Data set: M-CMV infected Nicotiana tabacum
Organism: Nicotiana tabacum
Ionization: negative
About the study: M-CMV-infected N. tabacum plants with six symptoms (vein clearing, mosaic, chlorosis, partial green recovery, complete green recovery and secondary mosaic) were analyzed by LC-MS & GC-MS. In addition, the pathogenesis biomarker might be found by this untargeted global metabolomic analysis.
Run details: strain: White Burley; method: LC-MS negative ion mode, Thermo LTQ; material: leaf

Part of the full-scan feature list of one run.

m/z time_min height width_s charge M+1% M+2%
111.1 0.23 7.2e2 3 - - -
178.3 0.28 7.0e2 7 - - -
96.1 0.32 6.1e2 3 - - -
222.3 0.45 5.5e2 4 - - -
618.9 0.55 8.0e2 3 - - -
382.6 0.56 4.8e3 3 - - -
407.1 0.56 3.9e3 2 - - -
405.0 0.56 3.6e3 2 - - -
219.0 0.56 2.0e3 3 - - -
596.7 0.56 1.4e3 1 - - -
613.0 0.56 7.9e2 2 - - -
390.4 0.56 2.5e3 3 - - -
408.2 0.56 2.2e3 2 - - -
85.1 0.56 1.8e3 2 - - -
638.3 0.56 1.6e3 2 1 28 -
246.1 0.56 9.7e2 1 - - -
86.3 0.56 8.9e2 3 - - -
332.2 0.60 2.9e3 3 - - -
88.2 0.60 2.7e3 2 - - -
160.3 0.60 1.1e3 2 - - -
243.1 0.61 3.4e3 2 - - -
398.1 0.61 3.1e3 2 - - -
188.0 0.61 2.6e3 2 - - -
378.0 0.61 1.4e3 1 - - -
495.9 0.62 5.2e3 3 - - -
206.1 0.62 4.6e3 2 - - -
241.0 0.62 4.3e3 3 - - -
204.0 0.62 4.2e3 2 - - -
301.1 0.62 3.9e3 4 - - -
153.0 0.62 3.8e3 1 - - -
671.9 0.62 3.2e3 6 - - -
150.9 0.62 2.8e3 1 - - -
443.9 0.62 2.6e3 4 - - -
329.0 0.62 2.5e3 2 - - -
451.0 0.62 2.5e3 6 - - -
506.9 0.62 2.2e3 7 - - -
353.1 0.62 1.6e3 2 - - -
309.0 0.63 4.4e3 4 - - -
345.0 0.63 4.1e3 3 - - -
169.0 0.63 3.9e3 1 - - -
291.0 0.63 3.9e3 4 - - -
691.5 0.63 3.4e3 4 - - -
515.0 0.63 3.2e3 2 - - -
592.9 0.63 3.2e3 5 - - -
407.0 0.63 3.0e3 5 - - -
393.9 0.63 3.0e3 2 - - -
560.0 0.63 3.0e3 3 - - -
550.9 0.63 3.0e3 6 - - -
303.0 0.63 2.9e3 3 - - -
613.9 0.63 2.8e3 5 - - -
689.9 0.63 2.8e3 3 1 58 -
771.7 0.63 2.8e3 6 - - -
558.8 0.63 2.7e3 2 - - -
687.1 0.63 2.6e3 3 - - -
572.9 0.63 2.5e3 3 - - -
563.0 0.63 2.5e3 2 - - -
490.9 0.63 2.5e3 2 - - -
598.9 0.63 2.5e3 3 - - -
521.7 0.63 2.4e3 5 - - -
620.9 0.63 2.4e3 7 - - -
597.0 0.63 2.4e3 2 - - -
444.9 0.63 2.4e3 6 - - -
726.0 0.63 2.3e3 5 - - -
650.9 0.63 2.3e3 8 - - -
664.8 0.63 2.3e3 6 - - -
661.8 0.63 2.3e3 3 - - -
698.7 0.63 2.2e3 5 - - -
727.2 0.63 2.2e3 6 - - -
696.9 0.63 2.2e3 5 - - -
548.0 0.63 2.2e3 8 - - -
420.9 0.63 2.1e3 9 - - -
214.0 0.63 2.1e3 2 - - -
523.8 0.63 2.0e3 3 - - -
623.1 0.63 1.9e3 3 - - -
864.8 0.63 1.7e3 3 - - -
194.1 0.64 4.7e3 3 - - -
140.0 0.64 3.9e3 3 - - -
377.0 0.64 3.8e3 3 - - -
312.9 0.64 3.7e3 2 - - -
612.9 0.64 3.5e3 2 - - -
727.8 0.64 3.2e3 5 - - -
637.8 0.64 3.1e3 3 - - -
539.0 0.64 3.1e3 4 - - -
258.1 0.64 3.1e3 5 - - -
772.7 0.64 3.0e3 3 - - -
422.0 0.64 3.0e3 2 - - -
205.0 0.64 3.0e3 4 - - -
533.9 0.64 2.9e3 5 - - -
612.0 0.64 2.9e3 4 - - -
413.9 0.64 2.9e3 3 - - -
907.3 0.64 2.7e3 4 - - -
297.0 0.64 2.7e3 2 - - -
714.0 0.64 2.6e3 5 - - -
814.7 0.64 2.6e3 4 - - -
452.3 0.64 2.6e3 5 - - -
709.7 0.64 2.6e3 3 - - -
552.0 0.64 2.6e3 6 - - -
773.8 0.64 2.6e3 3 - - -
542.9 0.64 2.5e3 7 - - -
672.8 0.64 2.5e3 3 - - -
815.8 0.64 2.5e3 6 - - -
614.7 0.64 2.5e3 4 - - -
675.9 0.64 2.5e3 2 - - -
477.9 0.64 2.5e3 2 - - -
295.0 0.64 2.4e3 3 - - -
718.8 0.64 2.4e3 3 - - -
785.7 0.64 2.4e3 2 - - -
926.8 0.64 2.4e3 3 - - -
729.0 0.64 2.4e3 5 - - -
652.7 0.64 2.4e3 3 - - -
719.6 0.64 2.4e3 3 - - -
669.9 0.64 2.4e3 3 - - -
720.6 0.64 2.3e3 2 - - -
560.9 0.64 2.3e3 6 - - -
340.9 0.64 2.3e3 3 - - -
623.9 0.64 2.3e3 2 - - -
563.9 0.64 2.3e3 2 - - -
625.9 0.64 2.2e3 2 - - -
681.8 0.64 2.2e3 5 - - -
791.6 0.64 2.2e3 4 - - -
732.7 0.64 2.2e3 6 - - -
710.7 0.64 2.2e3 3 - - -
582.0 0.64 2.1e3 7 - - -
737.8 0.64 2.0e3 3 - - -
822.8 0.64 2.0e3 5 - - -
646.7 0.64 1.9e3 3 - - -
802.6 0.64 1.9e3 2 - - -
827.5 0.64 1.9e3 3 - - -
860.5 0.64 1.8e3 3 - - -
700.6 0.64 1.8e3 3 - - -
536.8 0.64 1.8e3 2 - - -
937.0 0.64 1.7e3 4 - - -
833.8 0.64 1.7e3 4 - - -
358.0 0.64 1.6e3 3 - - -
440.8 0.64 4.8e3 3 - - -
539.8 0.64 3.8e3 4 - - -
340.0 0.64 3.8e3 5 - - -
640.7 0.64 3.8e3 3 - - -
716.7 0.64 3.3e3 2 1 67 -
549.6 0.64 3.2e3 3 - - -
774.9 0.64 3.2e3 4 1 54 -
475.9 0.64 3.1e3 3 - - -
575.8 0.64 3.1e3 3 - - -
574.9 0.64 2.8e3 3 - - -
298.9 0.64 2.8e3 3 - - -
743.6 0.64 2.7e3 3 - - -
586.7 0.64 2.6e3 3 - - -
897.6 0.64 2.6e3 3 - - -
724.7 0.64 2.5e3 4 - - -
780.6 0.64 2.5e3 3 - - -
534.8 0.64 2.4e3 2 - - -
825.3 0.64 2.4e3 4 - - -
904.8 0.64 2.3e3 4 - - -
476.9 0.64 2.3e3 2 - - -
818.6 0.64 2.3e3 3 - - -
650.0 0.64 2.2e3 6 - - -
784.8 0.64 2.2e3 3 - - -
442.8 0.64 2.1e3 3 - - -
792.6 0.64 2.0e3 6 - - -
681.0 0.64 1.9e3 3 - - -
676.7 0.64 1.9e3 3 - - -
996.4 0.64 1.8e3 3 - - -
707.9 0.64 1.8e3 5 - - -
867.8 0.64 1.7e3 4 - - -
966.3 0.64 1.7e3 3 - - -
460.0 0.64 1.7e3 3 - - -
796.7 0.64 1.7e3 3 - - -
746.4 0.64 1.6e3 3 - - -
507.9 0.64 1.5e3 4 - - -
609.9 0.64 1.5e3 4 - - -
723.7 0.64 1.4e3 6 - - -
770.5 0.65 5.2e3 2 - - -
704.5 0.65 4.5e3 6 - - -
605.8 0.65 4.1e3 2 - - -
504.9 0.65 3.5e3 5 - - -
703.3 0.65 3.5e3 3 - - -
500.8 0.65 3.5e3 3 - - -
705.7 0.65 3.5e3 2 - - -
300.7 0.65 3.4e3 9 - - -
970.4 0.65 2.9e3 3 - - -
945.2 0.65 2.7e3 2 1 86 -
540.8 0.65 2.6e3 3 - - -
767.1 0.65 2.5e3 3 - - -
176.0 0.65 2.4e3 3 - - -
651.8 0.65 2.2e3 3 - - -
778.6 0.65 2.2e3 4 - - -
764.9 0.65 1.9e3 3 - - -
570.8 0.65 1.9e3 5 - - -
943.5 0.65 1.9e3 4 - - -
821.8 0.65 1.8e3 4 - - -
804.6 0.65 1.8e3 3 - - -
825.8 0.65 1.7e3 4 - - -
741.7 0.66 5.1e3 3 - - -
130.1 0.66 5.0e3 3 - - -
565.0 0.66 5.0e3 3 - - -
565.9 0.66 4.8e3 6 - - -
398.5 0.66 4.3e3 2 - - -
805.5 0.66 4.2e3 2 1 75 -
462.9 0.66 4.1e3 4 - - -
401.9 0.66 3.8e3 4 - - -
